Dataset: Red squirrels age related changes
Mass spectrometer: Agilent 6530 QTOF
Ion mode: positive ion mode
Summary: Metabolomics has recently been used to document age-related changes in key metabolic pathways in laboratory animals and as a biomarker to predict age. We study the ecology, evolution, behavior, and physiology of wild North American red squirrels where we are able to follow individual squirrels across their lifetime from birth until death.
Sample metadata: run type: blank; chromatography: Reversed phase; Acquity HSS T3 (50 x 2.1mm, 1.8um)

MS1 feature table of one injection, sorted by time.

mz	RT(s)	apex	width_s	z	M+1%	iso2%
362.191	1366	1.4e4	3	-	-	-
503.368	1366	1.3e4	2	-	-	-
325.213	1366	1.3e4	4	-	-	-
629.444	1366	1.3e4	14	1	46	-
698.437	1366	1.2e4	3	-	-	-
704.449	1366	1.1e4	4	1	48	-
658.411	1366	1.1e4	3	-	-	-
605.440	1366	1.0e4	5	-	-	-
670.411	1366	1.0e4	3	-	-	-
376.171	1366	1.0e4	4	1	38	-
702.438	1366	9.4e3	4	-	-	-
467.207	1366	8.0e3	3	-	-	-
672.423	1366	7.8e3	4	-	-	-
579.427	1366	7.7e3	3	-	-	-
708.434	1366	7.6e3	3	1	50	-
555.374	1366	7.5e3	5	-	-	-
495.396	1366	7.3e3	5	-	-	-
650.445	1366	7.3e3	6	-	-	-
647.450	1366	6.9e3	11	-	-	-
330.165	1366	6.5e3	4	-	-	-
435.325	1366	6.5e3	3	-	-	-
700.449	1366	6.4e3	4	-	-	-
701.531	1366	6.4e3	7	1	72	-
529.362	1366	6.3e3	5	-	-	-
610.416	1366	6.1e3	3	-	-	-
672.572	1366	6.0e3	3	-	-	-
848.559	1366	5.9e3	3	1	65	-
728.450	1366	5.5e3	5	-	-	-
712.442	1366	5.2e3	5	-	-	-
627.432	1366	5.1e3	7	-	-	-
726.439	1366	5.1e3	4	-	-	-
758.481	1366	5.0e3	4	-	-	-
760.480	1366	4.9e3	4	-	-	-
606.432	1366	4.3e3	6	-	-	-
810.532	1366	4.3e3	7	-	-	-
674.436	1366	4.2e3	11	-	-	-
621.434	1366	4.2e3	7	-	-	-
680.453	1366	4.1e3	4	-	-	-
735.547	1366	4.1e3	6	-	-	-
814.532	1366	4.1e3	3	-	-	-
880.553	1366	4.0e3	8	1	63	91
836.561	1366	4.0e3	4	1	63	-
705.560	1366	3.9e3	3	-	-	-
453.349	1366	3.8e3	7	-	-	-
896.557	1366	3.8e3	3	-	-	-
494.381	1366	3.6e3	5	-	-	-
886.552	1366	3.5e3	5	1	76	-
754.464	1366	3.5e3	6	-	-	-
571.393	1366	3.5e3	2	-	-	-
643.436	1366	3.4e3	5	-	-	-
584.419	1366	3.3e3	2	-	-	-
818.547	1366	3.3e3	6	-	-	-
894.680	1366	3.1e3	3	-	-	-
892.552	1366	3.1e3	4	-	-	-
707.467	1366	3.1e3	9	-	-	-
839.565	1366	3.0e3	5	-	-	-
335.168	1367	1.0e4	5	-	-	-
756.477	1367	9.4e3	5	-	-	-
632.454	1367	8.6e3	11	-	-	-
686.436	1367	7.0e3	7	-	-	-
770.465	1367	6.5e3	6	-	-	-
855.563	1367	5.9e3	7	-	-	-
651.446	1367	5.3e3	6	-	-	-
341.163	1367	4.7e3	5	-	-	-
671.427	1367	4.5e3	4	-	-	-
612.436	1367	3.5e3	3	-	-	-
910.547	1367	3.3e3	5	-	-	-
160.101	1367	5.6e3	5	-	-	-
303.227	1367	5.5e3	5	-	-	-
360.222	1367	4.1e3	2	-	-	-
180.614	1367	3.8e3	5	-	-	-
365.201	1367	3.6e3	3	-	-	-
506.375	1367	3.6e3	6	-	-	-
620.462	1367	3.3e3	5	-	-	-
588.429	1368	6.1e3	3	-	-	-
774.494	1368	5.3e3	6	-	-	-
881.748	1368	5.2e3	4	-	-	-
637.476	1368	5.0e3	5	-	-	-
480.343	1368	3.0e3	6	-	-	-
809.561	1368	6.2e3	8	-	-	-
786.500	1368	5.6e3	6	-	-	-
366.193	1368	5.1e3	5	-	-	-
810.548	1368	5.0e3	3	1	52	-
897.609	1368	3.8e3	3	-	-	-
666.632	1368	3.8e3	4	-	-	-
501.378	1369	2.2e4	3	1	31	-
457.344	1369	2.2e4	3	1	29	-
445.330	1369	2.1e4	9	1	30	-
677.480	1369	1.4e4	3	-	-	-
413.325	1369	1.3e4	3	-	-	-
721.512	1369	1.2e4	3	-	-	-
765.532	1369	8.6e3	3	-	-	-
722.501	1369	6.1e3	3	-	-	-
142.991	1369	3.5e3	4	-	-	-
664.455	1370	1.1e4	3	1	43	-
575.456	1370	1.1e4	3	-	-	-
140.995	1370	8.8e3	5	-	-	-
199.169	1370	3.3e3	2	-	-	-
331.264	1370	1.8e4	3	1	22	-
423.347	1370	1.3e4	4	1	30	-
99.969	1370	9.7e3	5	-	-	-
141.959	1370	7.0e3	5	-	-	-
694.467	1370	5.7e3	3	1	56	-
369.211	1370	5.2e3	3	-	-	-
84.960	1371	1.7e4	6	-	-	-
145.954	1371	1.2e4	5	-	-	-
101.964	1371	4.4e3	4	-	-	-
595.369	1371	8.9e3	4	-	-	-
289.193	1371	7.8e3	4	-	-	-
598.378	1371	4.3e3	5	-	-	-
872.743	1371	3.3e3	3	-	-	-
116.986	1371	3.2e3	4	-	-	-
503.272	1372	6.8e3	6	-	-	-
560.390	1372	2.1e4	3	-	-	-
168.615	1372	5.0e3	5	-	-	-
599.396	1372	4.8e3	3	-	-	-
596.363	1372	4.1e3	4	-	-	-
730.476	1372	3.6e3	6	1	75	-
662.453	1372	3.1e3	6	-	-	-
464.375	1373	1.8e4	3	-	-	-
585.413	1373	1.6e4	5	1	39	-
579.408	1373	1.4e4	9	1	37	-
583.396	1373	1.3e4	4	-	-	-
465.374	1373	1.0e4	6	-	-	-
299.258	1373	1.0e4	6	-	-	-
531.377	1373	9.6e3	9	-	-	-
868.544	1373	6.8e3	5	1	53	-
609.458	1373	6.7e3	5	1	48	-
588.421	1373	6.5e3	4	-	-	-
911.715	1373	4.7e3	11	-	-	-
716.468	1373	4.7e3	2	-	-	-
608.452	1373	4.3e3	10	-	-	-
403.352	1373	4.2e3	9	-	-	-
720.536	1373	4.0e3	3	-	-	-
499.381	1373	3.7e3	3	-	-	-
429.337	1373	3.6e3	3	-	-	-
752.468	1373	3.2e3	2	-	-	-
479.365	1373	3.2e3	4	-	-	-
419.330	1373	3.1e3	6	-	-	-
698.447	1373	3.1e3	3	-	-	-
772.498	1373	3.1e3	5	-	-	-
700.453	1373	2.1e4	3	-	-	-
354.196	1373	1.7e4	4	1	23	45
844.566	1373	1.6e4	5	1	54	-
457.332	1373	1.5e4	4	1	36	-
520.400	1373	1.3e4	3	-	-	-
501.388	1373	1.1e4	3	-	-	-
485.311	1373	1.0e4	5	-	-	-
826.527	1373	9.6e3	3	1	60	-
611.436	1373	9.4e3	10	1	52	-
307.263	1373	9.4e3	3	-	-	-
573.430	1373	8.1e3	7	-	-	-
467.206	1373	8.0e3	2	-	-	-
649.451	1373	7.4e3	10	1	54	-
242.211	1373	7.2e3	3	-	-	-
822.579	1373	7.2e3	6	-	-	-
393.220	1373	6.5e3	4	-	-	-
301.212	1373	6.1e3	3	-	-	-
804.541	1373	6.0e3	4	1	55	-
416.224	1373	5.9e3	4	-	-	-
712.456	1373	5.6e3	9	1	49	95
341.202	1373	5.6e3	4	-	-	-
483.354	1373	5.5e3	5	-	-	-
497.347	1373	5.5e3	5	-	-	-
786.514	1373	5.3e3	3	-	-	-
754.470	1373	5.2e3	5	-	-	-
829.553	1373	5.1e3	5	-	-	-
555.390	1373	5.0e3	8	-	-	-
690.469	1373	4.7e3	11	-	-	-
774.506	1373	4.6e3	5	-	-	-
425.227	1373	4.6e3	3	-	-	-
417.332	1373	4.3e3	8	-	-	-
626.460	1373	4.2e3	6	-	-	-
841.571	1373	4.2e3	3	-	-	-
848.560	1373	4.1e3	3	-	-	-
879.558	1373	4.1e3	10	-	-	-
818.552	1373	4.1e3	3	-	-	-
345.213	1373	4.1e3	4	-	-	-
705.546	1373	4.0e3	5	-	-	-
824.550	1373	4.0e3	4	1	62	-
363.184	1373	3.9e3	4	-	-	-
811.543	1373	3.9e3	4	-	-	-
728.464	1373	3.5e3	3	-	-	-
892.563	1373	3.5e3	5	-	-	-
370.217	1373	3.4e3	3	-	-	-
604.431	1373	3.2e3	3	-	-	-
663.472	1373	3.2e3	5	-	-	-
223.169	1374	1.9e4	6	1	15	-
379.220	1374	1.8e4	4	1	32	-
221.174	1374	1.7e4	3	-	-	-
551.433	1374	1.5e4	4	-	-	-
250.177	1374	1.5e4	3	-	-	-
860.559	1374	1.4e4	8	1	50	-
244.191	1374	1.2e4	3	-	-	-
362.303	1374	8.4e3	2	-	-	-
266.173	1374	8.3e3	3	-	-	-
222.182	1374	7.0e3	2	-	-	-
710.444	1374	6.6e3	3	-	-	-
874.570	1374	6.3e3	10	1	55	97
603.438	1374	6.2e3	2	-	-	-
